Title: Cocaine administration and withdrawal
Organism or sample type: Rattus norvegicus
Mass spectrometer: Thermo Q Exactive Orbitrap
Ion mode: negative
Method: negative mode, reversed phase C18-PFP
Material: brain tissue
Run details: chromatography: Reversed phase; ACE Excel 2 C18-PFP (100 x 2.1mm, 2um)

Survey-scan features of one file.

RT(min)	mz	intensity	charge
0.86	700.1	1.8e4	1
0.86	619.9	1.3e4	1
0.86	194.1	9.2e3	-
0.87	292.1	1.5e4	1
0.87	325.1	8.0e3	-
0.87	327.1	5.6e3	-
0.88	756.1	1.0e4	1
0.89	222.0	3.3e4	1
0.89	215.1	1.2e4	-
0.89	236.1	8.7e3	-
0.90	206.1	1.2e4	1
0.90	359.2	1.7e4	1
0.90	276.0	7.4e3	-
0.90	115.1	5.5e3	-
0.91	246.1	2.1e4	1
0.91	245.2	6.0e3	-
0.91	647.0	5.9e3	1
0.91	422.3	5.7e3	-
0.92	302.9	1.5e4	-
0.92	455.9	1.2e4	1
0.92	108.0	1.0e4	-
0.92	249.1	7.8e3	-
0.93	172.1	2.9e4	-
0.93	262.0	2.0e4	1
0.93	387.0	1.8e4	1
0.93	248.0	1.3e4	-
0.93	414.0	9.1e3	-
0.93	936.0	9.0e3	1
0.94	533.9	2.7e4	1
0.94	838.2	1.9e4	1
0.94	233.1	1.3e4	1
0.94	217.1	1.0e4	-
0.94	296.2	5.8e3	-
0.94	228.1	5.6e3	-
0.94	605.0	1.1e4	-
0.95	318.1	1.2e4	-
0.95	710.8	8.2e3	1
0.95	587.0	5.7e3	1
0.95	820.2	5.5e3	1
0.96	763.2	1.4e4	1
0.97	278.1	7.2e3	-
0.97	196.0	3.6e4	-
0.97	862.1	1.5e4	1
0.97	199.1	7.8e3	-
0.97	222.1	7.4e3	-
0.98	606.1	8.4e3	1
0.98	229.1	6.8e3	-
0.98	146.1	6.1e3	-
0.99	346.1	1.2e4	1
0.99	309.2	7.0e3	-
1.00	265.1	2.0e4	1
1.00	817.1	9.6e3	1
1.01	160.0	3.7e4	-
1.01	197.1	1.0e4	-
1.01	867.1	3.7e4	1
1.01	949.2	1.7e4	1
1.01	871.1	1.3e4	1
1.01	205.1	1.2e4	-
1.01	187.1	1.1e4	1
1.01	826.1	9.8e3	-
1.01	605.0	9.2e3	-
1.01	587.1	6.8e3	-
1.01	710.9	5.9e3	-
1.03	245.2	1.7e4	-
1.03	971.2	1.6e4	1
1.03	892.3	5.8e3	1
1.04	407.9	1.6e4	1
1.04	236.1	1.0e4	-
1.04	847.2	5.7e3	1
1.04	336.2	5.7e3	-
1.05	487.0	1.2e4	1
1.05	548.9	8.8e3	1
1.05	909.0	8.2e3	1
1.05	424.9	5.5e3	1
1.05	547.9	1.4e4	-
1.06	372.1	3.0e4	1
1.06	249.1	7.2e3	-
1.07	448.0	7.7e3	1
1.07	342.2	7.1e3	-
1.07	102.1	6.3e3	-
1.08	816.9	2.3e4	1
1.08	310.1	9.6e3	1
1.08	358.1	8.3e3	-
1.08	291.2	6.6e3	-
1.08	407.2	6.2e3	-
1.08	318.2	5.9e3	-
1.08	445.2	5.6e3	-
1.08	631.1	2.4e4	1
1.08	299.2	2.1e4	-
1.08	300.0	2.1e4	1
1.08	154.0	1.5e4	-
1.08	259.2	1.1e4	1
1.08	302.2	9.0e3	-
1.08	167.1	8.3e3	-
1.08	536.1	7.6e3	1
1.08	345.2	6.9e3	1
1.08	196.1	6.6e3	-
1.08	477.2	5.6e3	1
1.09	628.1	2.1e4	1
1.09	230.1	1.9e4	1
1.09	625.1	1.2e4	-
1.09	262.1	8.1e3	1
1.09	329.2	5.7e3	-
1.10	397.0	2.4e4	1
1.10	394.1	1.6e4	1
1.10	215.2	7.5e3	-
1.10	926.2	6.0e3	-
1.11	245.1	3.2e4	1
1.11	376.2	8.1e3	-
1.12	145.0	9.7e3	-
1.12	402.1	9.2e3	1
1.12	217.1	7.9e3	-
1.12	405.1	5.8e3	1
1.12	121.0	2.4e4	-
1.12	253.1	2.2e4	-
1.12	918.2	1.2e4	-
1.13	347.1	1.1e4	-
1.13	271.1	7.7e3	-
1.14	791.4	2.0e4	-
1.14	242.1	7.2e3	-
1.14	337.2	6.6e3	1
1.15	413.2	1.5e4	1
1.15	254.2	1.4e4	-
1.15	767.1	9.7e3	1
1.16	362.1	2.0e4	1
1.19	168.1	1.1e4	-
1.20	553.0	9.7e3	1
1.20	632.1	5.8e3	1
1.20	355.1	5.7e3	1
1.20	286.0	8.0e3	-
1.20	322.2	6.7e3	1
1.21	233.1	5.8e3	1
1.22	577.2	9.9e3	1
1.24	276.1	2.7e4	1
1.24	925.2	1.7e4	-
1.24	216.1	1.4e4	1
1.24	248.1	1.4e4	1
1.24	359.2	9.8e3	-
1.24	167.1	5.8e3	-
1.25	361.1	1.3e4	-
1.25	995.9	1.0e4	1
1.26	180.0	1.5e4	-
1.27	405.2	6.9e3	1
1.29	544.2	1.5e4	1
1.30	494.3	3.3e4	1
1.30	206.1	1.1e4	-
1.30	358.1	9.9e3	-
1.30	929.0	9.8e3	-
1.30	329.1	6.5e3	-
1.30	299.1	5.9e3	-
1.31	245.1	2.6e4	1
1.31	277.1	5.7e3	-
1.32	485.1	5.4e3	-
1.33	210.1	5.6e3	-
1.34	461.3	1.3e4	1
1.34	335.0	1.3e4	1
1.34	230.1	1.2e4	1
1.34	181.1	9.9e3	-
1.34	396.3	8.0e3	-
1.35	575.3	2.8e4	1
1.35	149.0	2.1e4	1
1.36	337.1	1.1e4	-
1.36	398.2	1.6e4	1
1.36	137.0	8.5e3	-
1.36	582.3	8.0e3	-
1.36	499.3	7.3e3	-
1.36	407.2	5.8e3	1
1.37	656.3	3.3e4	-
1.37	370.2	2.3e4	1
1.37	273.2	1.3e4	-
1.38	385.2	2.7e4	1
1.38	884.4	1.3e4	-
1.38	491.2	6.6e3	1
1.38	473.0	5.7e3	-
1.38	433.3	5.6e3	-
1.39	802.7	2.1e4	-
1.39	329.1	2.1e4	1
1.39	841.4	1.3e4	1
1.39	964.7	1.2e4	-
1.39	515.1	1.0e4	-
1.39	148.1	8.9e3	-
1.39	922.0	8.9e3	-
1.39	957.6	7.2e3	-
1.39	224.2	7.1e3	-
1.40	401.2	3.4e4	1
1.40	188.1	2.9e4	1
1.40	116.1	1.4e4	-
1.40	661.8	1.3e4	-
1.40	581.3	1.2e4	-
1.40	362.2	9.3e3	-
1.40	858.1	6.4e3	1
1.41	274.1	2.5e4	-
1.41	358.2	1.0e4	-
1.42	260.2	3.3e4	1
1.42	440.2	8.2e3	-
1.42	194.0	3.3e4	1
1.42	521.4	2.7e4	-
1.42	439.1	1.1e4	-
1.42	225.1	7.6e3	-
1.42	197.1	7.1e3	-
1.42	472.3	6.7e3	-
1.42	546.2	5.8e3	-
1.43	386.2	3.5e4	1
1.43	149.0	1.3e4	1
1.43	289.0	9.8e3	-
1.43	525.0	9.3e3	-
1.43	281.1	7.0e3	-
1.43	200.2	6.7e3	-
1.43	469.0	5.7e3	-
1.43	495.1	5.7e3	-
1.44	329.1	3.0e4	1
1.44	155.1	1.9e4	1
1.44	370.2	8.8e3	-
1.44	341.1	8.7e3	-
1.44	482.0	6.9e3	-
1.44	520.1	6.8e3	-
1.44	190.0	6.8e3	-
1.44	201.2	5.9e3	-
1.44	423.0	3.5e4	-
1.44	404.1	1.3e4	-
1.44	461.0	9.6e3	-
1.44	264.0	8.7e3	-
1.45	381.2	2.8e4	1
1.45	553.2	1.0e4	-
1.45	298.2	8.3e3	-
1.45	173.1	6.4e3	-
1.46	528.9	3.4e4	1
1.46	723.1	1.1e4	1
1.46	620.9	8.7e3	-
1.46	593.1	5.9e3	-
1.46	380.2	1.5e4	-
1.46	146.1	1.3e4	-
1.46	88.1	1.2e4	-
1.46	622.3	1.2e4	-
1.46	346.2	9.0e3	-
1.46	302.1	6.6e3	-
1.46	116.1	6.5e3	-
1.46	316.1	5.5e3	-
1.47	231.2	9.1e3	-
1.47	490.0	7.0e3	-
1.47	672.8	5.8e3	-
1.48	454.2	2.1e4	1
1.48	290.1	1.1e4	1
1.48	641.9	7.9e3	-
1.48	125.0	7.0e3	-
1.49	160.1	2.0e4	-
1.49	400.1	1.1e4	-
1.49	317.1	9.0e3	-
1.49	482.0	6.6e3	1
1.49	453.3	1.2e4	-
1.49	236.1	1.1e4	-
1.49	272.1	1.0e4	-
1.49	224.2	8.3e3	-
1.49	389.1	7.7e3	-
1.49	394.1	6.7e3	-
1.50	495.0	1.1e4	1
1.51	221.2	3.1e4	-
1.51	243.2	2.9e4	-
1.51	540.9	1.4e4	-
1.51	465.2	1.2e4	1
1.51	440.2	1.0e4	1
1.51	244.2	9.7e3	1
1.51	688.1	8.4e3	1
1.51	438.2	6.8e3	-
1.52	256.2	8.1e3	-
1.53	324.1	2.4e4	1
1.53	350.1	2.3e4	1
1.53	289.1	1.1e4	-
1.53	475.2	1.0e4	-
1.53	419.2	9.4e3	-
1.53	219.1	9.2e3	-
1.53	531.0	6.4e3	-
1.53	628.9	6.4e3	1
1.53	622.1	2.2e4	1
1.53	302.1	9.0e3	-
1.54	274.1	1.9e4	-
1.54	259.2	1.9e4	-
1.54	206.1	1.6e4	1
1.54	389.2	8.1e3	-
1.55	811.0	3.4e4	1
1.55	257.2	2.1e4	1
1.55	503.2	1.6e4	1
1.55	627.1	1.2e4	1
1.55	476.3	1.2e4	-
1.55	680.0	1.1e4	1
1.55	755.8	1.0e4	1
1.55	305.2	8.9e3	-
1.55	612.1	8.8e3	-
1.55	700.1	8.3e3	-
1.55	228.1	7.4e3	-
1.55	606.1	6.9e3	1
1.55	665.2	6.8e3	1
1.56	972.8	8.9e3	-
1.56	719.2	8.4e3	1
1.56	629.2	8.1e3	-
1.56	294.1	7.9e3	-
1.56	836.2	7.5e3	1
1.56	568.3	6.1e3	1
1.56	736.0	1.3e4	1
1.56	444.2	8.2e3	-
1.57	542.9	2.9e4	1
1.57	330.1	2.9e4	1
1.57	865.8	9.3e3	1
1.57	301.1	7.1e3	-
1.57	598.9	7.0e3	-
1.57	557.2	5.8e3	-
1.58	208.1	1.3e4	-
1.58	825.9	7.3e3	1
1.58	632.8	7.1e3	1
1.59	420.2	1.6e4	-
1.59	859.0	1.1e4	1
1.59	551.0	1.0e4	1
1.59	264.1	9.8e3	1
1.59	686.3	6.8e3	-
1.59	567.1	2.1e4	-
1.59	663.9	1.7e4	-
1.59	393.1	1.5e4	1
1.59	229.1	1.2e4	-
1.59	591.2	9.8e3	-
1.59	378.2	8.5e3	-
1.59	592.3	6.6e3	-
1.59	713.1	6.5e3	-
1.59	379.5	6.1e3	-
1.59	478.1	5.6e3	-
1.60	369.2	2.8e4	1
1.60	761.1	2.3e4	1
1.60	372.2	2.1e4	1
1.60	752.9	9.3e3	1
1.60	644.9	5.8e3	-
1.61	934.8	1.3e4	1
1.61	663.0	1.1e4	-
1.61	243.2	6.7e3	-
1.61	946.9	6.1e3	1
1.61	999.6	5.7e3	-
1.62	977.7	3.1e4	1
1.62	825.0	1.2e4	-
1.62	126.1	9.6e3	-
1.62	897.0	8.8e3	-
1.62	870.1	6.2e3	1
1.62	945.6	6.1e3	-
1.62	259.2	2.9e4	-
1.62	316.1	1.7e4	-
1.62	330.1	1.6e4	-
1.62	768.9	1.5e4	1
1.62	881.9	5.7e3	1
1.63	134.1	1.1e4	-
1.63	315.2	6.1e3	-
1.63	301.2	6.0e3	-
1.64	383.2	1.9e4	1
1.64	393.1	1.8e4	1
1.64	435.1	1.2e4	-
1.64	187.1	6.4e3	-
1.65	251.1	1.9e4	1
1.65	419.2	1.1e4	-
1.65	452.1	1.1e4	-
1.65	245.2	9.0e3	-
1.65	217.2	7.4e3	-
1.65	445.2	7.3e3	-
1.65	325.1	7.2e3	-
1.66	590.1	1.6e4	-
1.66	677.2	1.2e4	1
1.66	542.2	1.1e4	-
1.66	454.2	1.1e4	1
1.66	436.2	1.0e4	-
1.66	386.2	6.0e3	-
1.66	158.1	2.0e4	1
1.66	137.0	1.4e4	-
1.66	442.1	1.2e4	-
1.66	434.2	8.2e3	-
1.67	316.1	2.0e4	1
1.67	619.1	1.4e4	1
1.67	957.5	1.3e4	-
1.67	300.2	6.1e3	-
1.67	618.3	6.1e3	-
1.68	484.9	2.7e4	1
1.68	164.1	2.3e4	-
1.68	437.3	1.5e4	1
1.68	421.1	7.9e3	1
1.68	484.3	6.1e3	-
1.68	464.1	5.7e3	-
1.68	764.2	5.7e3	-
1.69	157.1	3.5e4	-
1.69	544.0	1.8e4	-
1.69	269.1	1.4e4	-
1.69	350.2	7.2e3	-
1.69	174.1	6.3e3	-
1.69	262.2	5.9e3	-
1.69	488.2	5.9e3	-
1.70	475.2	1.4e4	-
1.70	175.0	1.2e4	-
1.70	266.2	7.5e3	-
1.70	227.1	2.7e4	-
1.70	259.1	2.6e4	1
1.70	400.2	2.5e4	-
1.70	635.3	1.0e4	1
1.70	520.1	6.9e3	-
1.71	542.0	8.2e3	-
1.72	739.0	1.9e4	1
1.72	684.0	1.9e4	-
1.72	761.2	1.1e4	1
